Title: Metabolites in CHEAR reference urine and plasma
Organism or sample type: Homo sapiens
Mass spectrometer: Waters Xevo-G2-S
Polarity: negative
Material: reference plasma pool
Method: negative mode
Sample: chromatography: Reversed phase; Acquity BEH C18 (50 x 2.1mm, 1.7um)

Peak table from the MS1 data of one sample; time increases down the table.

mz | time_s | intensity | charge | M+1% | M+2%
637.019 | 43 | 1.4e4 | - | - | -
787.034 | 43 | 1.3e4 | - | - | -
795.026 | 43 | 1.3e4 | - | - | -
663.008 | 43 | 1.3e4 | - | - | -
1045.058 | 43 | 1.3e4 | - | - | -
735.036 | 43 | 1.3e4 | - | - | -
601.032 | 43 | 1.3e4 | - | - | -
781.023 | 43 | 1.3e4 | - | - | -
639.013 | 43 | 1.3e4 | - | - | -
531.023 | 43 | 1.3e4 | - | - | -
775.024 | 43 | 1.3e4 | - | - | -
687.017 | 43 | 1.2e4 | - | - | -
675.033 | 43 | 1.2e4 | - | - | -
398.991 | 43 | 1.2e4 | - | - | -
699.014 | 43 | 1.2e4 | - | - | -
705.018 | 43 | 1.2e4 | - | - | -
703.047 | 43 | 1.2e4 | - | - | -
492.993 | 43 | 1.2e4 | - | - | -
741.044 | 43 | 1.2e4 | - | - | -
452.991 | 43 | 1.2e4 | - | - | -
755.053 | 43 | 1.1e4 | - | - | -
373.003 | 43 | 1.1e4 | - | - | -
416.988 | 43 | 1.1e4 | - | - | -
713.012 | 43 | 1.1e4 | - | - | -
737.012 | 43 | 1.1e4 | - | - | -
1047.061 | 43 | 1.1e4 | - | - | -
749.022 | 43 | 1.1e4 | - | - | -
709.037 | 43 | 1.1e4 | - | - | -
679.032 | 43 | 1.0e4 | - | - | -
881.051 | 43 | 1.0e4 | - | - | -
793.050 | 43 | 1.0e4 | - | - | -
1009.053 | 43 | 1.0e4 | - | - | -
482.994 | 43 | 1.0e4 | - | - | -
753.048 | 43 | 1.0e4 | - | - | -
691.013 | 43 | 9.7e3 | - | - | -
825.014 | 43 | 9.6e3 | - | - | -
731.046 | 43 | 9.6e3 | - | - | -
919.046 | 43 | 9.5e3 | - | - | -
402.995 | 43 | 9.5e3 | - | - | -
849.055 | 43 | 9.5e3 | - | - | -
573.020 | 43 | 9.3e3 | - | - | -
697.053 | 43 | 9.2e3 | - | - | -
719.024 | 43 | 9.0e3 | - | - | -
535.030 | 43 | 8.9e3 | - | - | -
1031.055 | 43 | 8.8e3 | - | - | -
440.985 | 43 | 8.6e3 | - | - | -
889.038 | 43 | 8.5e3 | - | - | -
941.034 | 43 | 8.4e3 | - | - | -
695.039 | 43 | 8.4e3 | - | - | -
591.026 | 43 | 8.4e3 | - | - | -
809.064 | 43 | 8.4e3 | - | - | -
691.034 | 43 | 8.3e3 | - | - | -
709.007 | 43 | 8.3e3 | - | - | -
877.060 | 43 | 8.2e3 | - | - | -
1113.056 | 43 | 8.1e3 | - | - | -
547.015 | 43 | 8.0e3 | - | - | -
667.001 | 43 | 7.9e3 | - | - | -
837.039 | 43 | 7.9e3 | - | - | -
579.039 | 43 | 7.8e3 | - | - | -
539.013 | 43 | 7.3e3 | - | - | -
544.999 | 43 | 7.2e3 | - | - | -
458.996 | 44 | 1.5e4 | - | - | -
421.007 | 44 | 1.4e4 | - | - | -
823.036 | 44 | 1.4e4 | - | - | -
448.995 | 44 | 1.2e4 | - | - | -
526.997 | 44 | 1.1e4 | - | - | -
873.042 | 44 | 1.1e4 | - | - | -
667.035 | 44 | 1.1e4 | - | - | -
733.010 | 44 | 1.0e4 | - | - | -
373.022 | 44 | 1.0e4 | - | - | -
789.034 | 44 | 9.5e3 | - | - | -
701.009 | 44 | 9.4e3 | - | - | -
462.989 | 44 | 9.3e3 | - | - | -
553.022 | 44 | 9.1e3 | - | - | -
705.032 | 44 | 9.0e3 | - | - | -
585.005 | 44 | 9.0e3 | - | - | -
765.054 | 44 | 8.7e3 | - | - | -
879.023 | 44 | 8.6e3 | - | - | -
380.994 | 44 | 8.5e3 | - | - | -
381.010 | 44 | 8.4e3 | - | - | -
365.015 | 44 | 8.4e3 | - | - | -
715.001 | 44 | 8.3e3 | - | - | -
599.018 | 44 | 8.2e3 | - | - | -
839.020 | 44 | 8.0e3 | - | - | -
617.000 | 44 | 8.0e3 | - | - | -
853.022 | 44 | 7.9e3 | - | - | -
827.024 | 44 | 7.6e3 | - | - | -
589.010 | 44 | 7.3e3 | - | - | -
639.043 | 44 | 7.1e3 | - | - | -
769.058 | 44 | 6.9e3 | - | - | -
893.013 | 44 | 6.8e3 | - | - | -
629.030 | 44 | 6.6e3 | - | - | -
642.997 | 44 | 6.5e3 | - | - | -
571.037 | 44 | 5.8e3 | - | - | -
170.988 | 46 | 1.2e4 | - | - | -
729.013 | 46 | 1.2e4 | - | - | -
549.003 | 46 | 9.1e3 | - | - | -
765.012 | 46 | 7.5e3 | - | - | -
130.994 | 47 | 1.5e4 | - | - | -
107.051 | 48 | 1.2e4 | - | - | -
